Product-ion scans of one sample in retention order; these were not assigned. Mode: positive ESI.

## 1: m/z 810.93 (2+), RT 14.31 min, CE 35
Very strong (>60%): 679.81 736.36 737.09
Strong (25-60%): 680.58 722.67 788.28 1164.62
Medium (5-25%): 666.07 667.12 681.39 723.71 727.71 738.09 793.58 794.45 994.56 1065.57 1066.60 1165.60 1166.67 1221.63 1222.62

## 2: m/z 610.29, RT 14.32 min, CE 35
Very strong (>60%): 397.25 448.24
Strong (25-60%): 398.28
Medium (5-25%): 195.13 236.22 365.32 368.27 436.25 449.29 577.33 578.31
Weak (<5%): 366.27

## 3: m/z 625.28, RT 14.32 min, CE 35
Very strong (>60%): 607.32
Strong (25-60%): 413.23 608.45
Medium (5-25%): 195.18 381.42 395.33 411.43 414.32 593.44 594.35
Weak (<5%): 448.18

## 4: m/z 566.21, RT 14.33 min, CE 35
Very strong (>60%): 434.20
Medium (5-25%): 435.28

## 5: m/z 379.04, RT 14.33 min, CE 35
Very strong (>60%): 309.95
Strong (25-60%): 312.00
Medium (5-25%): 310.99

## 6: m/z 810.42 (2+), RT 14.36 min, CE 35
Very strong (>60%): 736.65
Strong (25-60%): 680.03
Medium (5-25%): 666.13 667.06 681.04 722.66 737.54 788.13 793.46 994.57 1065.53 1066.67 1164.54 1165.54 1221.64
Weak (<5%): 727.63 1222.58

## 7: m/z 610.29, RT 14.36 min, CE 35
Very strong (>60%): 397.33 448.24
Strong (25-60%): 577.39
Medium (5-25%): 195.09 236.26 365.30 368.28 396.47 398.29 436.28 449.25 578.46
Weak (<5%): 369.42 450.36

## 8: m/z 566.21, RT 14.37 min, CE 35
Very strong (>60%): 434.13
Medium (5-25%): 435.28

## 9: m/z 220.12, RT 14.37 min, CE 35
Very strong (>60%): 202.12
Strong (25-60%): 90.06 184.13
Medium (5-25%): 116.08 174.26 175.17 203.12

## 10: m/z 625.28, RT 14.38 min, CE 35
Very strong (>60%): 607.32
Strong (25-60%): 413.30 608.36
Medium (5-25%): 195.08 381.30 395.32 396.46 411.34 414.23 593.44 609.39

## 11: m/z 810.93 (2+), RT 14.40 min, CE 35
Very strong (>60%): 680.14 736.62
Medium (5-25%): 666.10 681.13 722.61 723.51 737.62 788.15 793.25 794.10 1065.53 1164.64 1165.59 1221.55 1222.69
Weak (<5%): 994.52

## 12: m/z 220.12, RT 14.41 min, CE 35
Very strong (>60%): 202.12
Strong (25-60%): 90.16 184.10
Medium (5-25%): 115.99 175.19 203.15
Weak (<5%): 174.15

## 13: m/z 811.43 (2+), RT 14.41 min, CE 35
Very strong (>60%): 680.52 736.39 737.08
Strong (25-60%): 679.81 788.14 1164.60
Medium (5-25%): 665.82 666.60 681.45 722.45 723.19 727.67 738.08 789.11 793.24 793.97 994.50 1065.51 1066.59 1165.61 1221.60 1222.63

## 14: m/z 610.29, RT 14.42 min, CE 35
Very strong (>60%): 397.30 448.26
Medium (5-25%): 195.20 236.17 365.14 366.24 368.27 396.41 398.30 436.23 449.25 577.25 578.29
Weak (<5%): 399.32

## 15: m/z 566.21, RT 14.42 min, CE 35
Very strong (>60%): 434.14
Medium (5-25%): 435.23

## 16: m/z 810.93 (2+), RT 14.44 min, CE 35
Very strong (>60%): 736.61
Strong (25-60%): 679.81 680.41
Medium (5-25%): 666.10 681.14 722.71 727.77 737.53 788.18 793.26 994.44 1065.54 1066.52 1164.60 1165.60 1221.65
Weak (<5%): 1166.63 1222.61

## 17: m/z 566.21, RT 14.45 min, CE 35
Very strong (>60%): 434.14
Medium (5-25%): 435.18

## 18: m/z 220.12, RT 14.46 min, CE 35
Very strong (>60%): 202.11
Strong (25-60%): 90.08 175.17 184.12
Medium (5-25%): 203.16
Weak (<5%): 116.08 174.16

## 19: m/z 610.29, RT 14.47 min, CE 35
Very strong (>60%): 397.32 448.28
Medium (5-25%): 195.05 236.19 365.26 366.33 368.28 395.39 396.34 398.29 436.15 449.29 577.31 578.39 592.37
Weak (<5%): 399.35 450.30

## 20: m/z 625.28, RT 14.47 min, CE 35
Very strong (>60%): 607.37
Strong (25-60%): 413.23 608.40
Medium (5-25%): 195.24 381.31 395.31 411.31 414.33 593.34 594.54
Weak (<5%): 353.94

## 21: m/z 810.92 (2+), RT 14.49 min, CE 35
Very strong (>60%): 736.43 737.09
Strong (25-60%): 666.07 679.86 680.55 788.16 1164.55
Medium (5-25%): 666.79 722.72 723.64 727.78 737.97 789.06 793.15 793.95 994.53 1065.60 1066.55 1165.62 1166.64 1221.60 1222.60

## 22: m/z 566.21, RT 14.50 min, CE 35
Very strong (>60%): 434.19
Medium (5-25%): 435.28

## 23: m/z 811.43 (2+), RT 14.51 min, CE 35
Very strong (>60%): 736.68
Strong (25-60%): 680.09
Medium (5-25%): 666.06 681.01 722.64 737.47 738.13 787.88 788.63 793.64 1065.61 1066.66 1164.60 1165.61 1221.57 1222.60
Weak (<5%): 308.32 667.07 723.60 794.61 994.42 1166.55

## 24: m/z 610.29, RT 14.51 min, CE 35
Very strong (>60%): 397.31 448.30
Medium (5-25%): 195.11 236.25 365.25 366.33 368.32 395.36 396.48 398.27 436.22 449.26 577.37 578.34
Weak (<5%): 399.33 434.33 450.27 592.39

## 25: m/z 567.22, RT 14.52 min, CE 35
Very strong (>60%): 434.18
Medium (5-25%): 435.20

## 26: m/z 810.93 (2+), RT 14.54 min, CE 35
Very strong (>60%): 736.35 737.07
Strong (25-60%): 679.85 680.62 788.09 1164.55
Medium (5-25%): 665.83 666.76 681.51 722.36 722.98 727.80 737.99 792.93 793.71 994.44 1065.55 1066.62 1165.55 1166.60 1221.62 1222.67

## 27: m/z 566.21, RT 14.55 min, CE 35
Very strong (>60%): 434.19
Medium (5-25%): 435.28

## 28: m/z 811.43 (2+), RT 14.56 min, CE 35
Very strong (>60%): 736.66
Strong (25-60%): 680.09
Medium (5-25%): 666.13 681.08 722.68 727.75 737.56 788.17 793.26 1065.59 1164.62 1165.61 1221.59
Weak (<5%): 789.09 794.13 994.43 1066.51 1166.68 1222.54

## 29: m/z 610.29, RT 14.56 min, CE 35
Very strong (>60%): 397.28 448.23
Medium (5-25%): 195.22 236.17 365.22 366.31 368.36 396.41 398.31 436.38 449.20 577.33 578.37

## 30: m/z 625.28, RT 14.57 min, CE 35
Very strong (>60%): 607.33
Strong (25-60%): 413.27 608.34
Medium (5-25%): 195.09 381.31 395.25 396.40 411.36 414.39 593.34

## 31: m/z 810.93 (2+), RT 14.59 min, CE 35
Very strong (>60%): 680.06 736.65
Medium (5-25%): 665.88 666.59 681.12 722.44 723.15 737.58 787.93 788.65 793.66 1065.54 1164.75 1165.70 1221.66
Weak (<5%): 727.58 792.85 994.53 1066.70 1222.58

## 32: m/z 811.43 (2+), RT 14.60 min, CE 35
Very strong (>60%): 736.65
Strong (25-60%): 679.77 680.53
Medium (5-25%): 665.82 666.56 722.38 723.12 727.74 737.49 738.09 787.89 788.57 793.27 1065.50 1066.63 1164.67 1165.62 1221.61 1222.67
Weak (<5%): 681.66 794.22 994.47

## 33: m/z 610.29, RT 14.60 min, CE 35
Very strong (>60%): 397.23 448.21
Strong (25-60%): 449.23
Medium (5-25%): 195.16 236.22 365.24 366.33 368.30 398.27 436.27 577.24 578.27
Weak (<5%): 367.67 399.36

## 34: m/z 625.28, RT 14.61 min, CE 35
Very strong (>60%): 607.34
Strong (25-60%): 413.27 608.34
Medium (5-25%): 381.15 395.36 411.31 414.36 593.41
Weak (<5%): 448.34 592.65

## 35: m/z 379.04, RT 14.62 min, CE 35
Very strong (>60%): 309.95
Strong (25-60%): 311.96
Medium (5-25%): 310.99

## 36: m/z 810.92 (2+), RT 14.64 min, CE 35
Very strong (>60%): 736.62
Strong (25-60%): 679.82 680.56
Medium (5-25%): 666.10 722.69 737.63 788.14 793.63 1065.57 1164.61 1165.59 1221.70
Weak (<5%): 727.58 1066.54 1222.67

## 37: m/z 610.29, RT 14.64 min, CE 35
Very strong (>60%): 397.22 448.18
Medium (5-25%): 195.04 236.19 365.23 368.15 395.29 398.34 436.22 449.23 577.33 578.31
Weak (<5%): 366.23 437.34 592.17

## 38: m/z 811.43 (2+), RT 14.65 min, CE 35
Very strong (>60%): 736.35 737.09
Strong (25-60%): 679.83 680.60 788.23 1164.62
Medium (5-25%): 665.82 666.60 681.54 722.65 727.98 738.11 789.02 793.18 793.89 1065.51 1066.62 1165.59 1166.42 1221.54 1222.67
Weak (<5%): 995.50

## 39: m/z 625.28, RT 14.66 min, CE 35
Very strong (>60%): 607.27
Strong (25-60%): 413.27 608.38
Medium (5-25%): 381.25 395.26 411.28 414.24 593.36
Weak (<5%): 396.36 594.33

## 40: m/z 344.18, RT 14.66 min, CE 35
Very strong (>60%): 116.09
Medium (5-25%): 151.15 229.03 276.10 325.36 326.22 327.19
Weak (<5%): 231.21

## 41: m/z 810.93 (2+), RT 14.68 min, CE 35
Very strong (>60%): 680.09 736.61
Strong (25-60%): 737.51
Medium (5-25%): 665.85 666.59 681.03 722.43 723.06 727.63 787.79 788.60 793.16 994.46 1065.45 1066.50 1164.60 1165.58 1221.71 1222.66

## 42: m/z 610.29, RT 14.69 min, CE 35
Very strong (>60%): 397.33 448.24
Strong (25-60%): 449.30 577.30
Medium (5-25%): 195.10 236.18 365.27 366.35 368.23 396.34 398.40 436.16 578.31
Weak (<5%): 395.30 399.36 591.36

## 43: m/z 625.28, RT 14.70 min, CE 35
Very strong (>60%): 607.32
Strong (25-60%): 413.34 608.33
Medium (5-25%): 381.26 395.23 411.33 414.31 593.45 594.45
Weak (<5%): 396.33

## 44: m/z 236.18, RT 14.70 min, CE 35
Very strong (>60%): 86.11
Medium (5-25%): 87.18

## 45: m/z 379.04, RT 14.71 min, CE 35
Very strong (>60%): 310.01
Strong (25-60%): 312.03
Medium (5-25%): 311.10

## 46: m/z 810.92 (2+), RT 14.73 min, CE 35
Very strong (>60%): 736.65
Strong (25-60%): 680.11 737.56
Medium (5-25%): 665.95 666.63 680.93 722.67 727.92 788.15 793.24 1065.47 1066.44 1164.56 1165.62 1221.64 1222.63
Weak (<5%): 789.13 794.22 1166.65

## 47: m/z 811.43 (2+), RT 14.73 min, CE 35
Very strong (>60%): 736.61
Strong (25-60%): 680.15
Medium (5-25%): 666.07 681.11 722.65 727.72 737.58 788.15 788.94 793.28 1065.55 1164.63 1165.64 1221.59 1222.62
Weak (<5%): 667.08 994.55 1066.57

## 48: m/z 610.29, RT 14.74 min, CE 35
Very strong (>60%): 397.25 448.26
Medium (5-25%): 195.13 236.15 365.21 368.27 398.30 436.19 449.30 577.26 578.34
Weak (<5%): 395.37

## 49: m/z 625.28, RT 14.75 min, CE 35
Very strong (>60%): 607.29
Strong (25-60%): 413.29 608.33
Medium (5-25%): 381.22 395.30 396.35 411.40 414.39 593.26
Weak (<5%): 195.15

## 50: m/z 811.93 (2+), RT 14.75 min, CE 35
Very strong (>60%): 736.69
Strong (25-60%): 679.87 680.54 737.58
Medium (5-25%): 666.06 722.39 723.13 727.84 787.89 788.68 793.32 794.16 1065.45 1164.59 1165.63 1166.66 1221.61 1222.57
Weak (<5%): 681.55 789.59 994.51 1066.52

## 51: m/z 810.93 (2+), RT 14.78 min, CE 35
Very strong (>60%): 736.36 737.13
Strong (25-60%): 679.79 680.43 722.69 788.15 1164.62
Medium (5-25%): 665.84 666.60 681.14 723.67 727.68 738.12 788.96 793.31 994.46 1065.54 1066.58 1165.63 1166.59 1221.59 1222.67

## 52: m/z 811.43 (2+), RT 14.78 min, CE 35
Very strong (>60%): 680.14 736.61
Strong (25-60%): 737.60
Medium (5-25%): 666.13 681.09 722.59 788.10 789.23 793.28 1065.52 1164.60 1165.58 1221.60
Weak (<5%): 994.47 1066.60 1222.67

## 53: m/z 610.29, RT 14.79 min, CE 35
Very strong (>60%): 397.26 448.27
Strong (25-60%): 398.35 449.33
Medium (5-25%): 195.16 236.32 365.21 368.31 436.22 577.33 578.37
Weak (<5%): 366.28

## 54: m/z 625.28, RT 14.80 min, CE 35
Very strong (>60%): 607.29
Strong (25-60%): 413.28 608.39
Medium (5-25%): 195.16 381.34 395.38 396.44 411.31 414.26 593.33 594.40

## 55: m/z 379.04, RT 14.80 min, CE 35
Very strong (>60%): 310.03
Strong (25-60%): 312.03
Medium (5-25%): 311.08

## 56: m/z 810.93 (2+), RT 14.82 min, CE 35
Very strong (>60%): 680.10 736.68
Medium (5-25%): 666.11 681.10 722.67 723.51 727.93 737.58 787.85 788.48 793.74 1065.58 1164.61 1165.62 1221.63 1222.69
Weak (<5%): 994.62

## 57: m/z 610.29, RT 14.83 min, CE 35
Very strong (>60%): 397.28 448.26
Strong (25-60%): 577.31
Medium (5-25%): 195.11 236.15 365.26 368.28 396.43 398.35 436.25 449.31 578.29
Weak (<5%): 366.16

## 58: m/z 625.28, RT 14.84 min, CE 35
Very strong (>60%): 607.39
Strong (25-60%): 413.22 608.42
Medium (5-25%): 195.10 381.24 395.41 396.34 414.30 593.39
Weak (<5%): 322.28 363.29 411.37 609.54

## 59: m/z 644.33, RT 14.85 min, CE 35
Very strong (>60%): 244.22
Medium (5-25%): 227.18 245.31 498.52 558.86 624.90 625.66
Weak (<5%): 401.29 626.54

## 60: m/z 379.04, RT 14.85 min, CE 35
Very strong (>60%): 310.02
Strong (25-60%): 312.06
Medium (5-25%): 311.08

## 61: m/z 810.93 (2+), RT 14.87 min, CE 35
Very strong (>60%): 680.07 736.62
Medium (5-25%): 666.27 681.10 722.66 727.60 737.63 787.88 788.65 793.32 994.54 1065.55 1066.66 1164.65 1165.59 1221.60 1222.65

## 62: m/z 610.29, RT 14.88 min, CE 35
Very strong (>60%): 397.17 448.31
Medium (5-25%): 195.21 236.18 365.33 368.26 398.28 436.21 449.23 577.37 578.38
Weak (<5%): 325.31 366.25 450.25 463.22

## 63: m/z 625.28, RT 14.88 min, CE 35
Very strong (>60%): 607.32
Strong (25-60%): 413.25 608.33
Medium (5-25%): 195.07 381.29 395.38 411.29 414.35 448.20 593.33 594.45

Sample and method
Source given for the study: Glycine max
Instrument: LTQ-FT (Thermo Fisher Scientific)
Run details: cultivar: Tanbakuro; tissue: green seed; organism: Glycine max
Project: Comparison of seed metabolites among soybean varieties
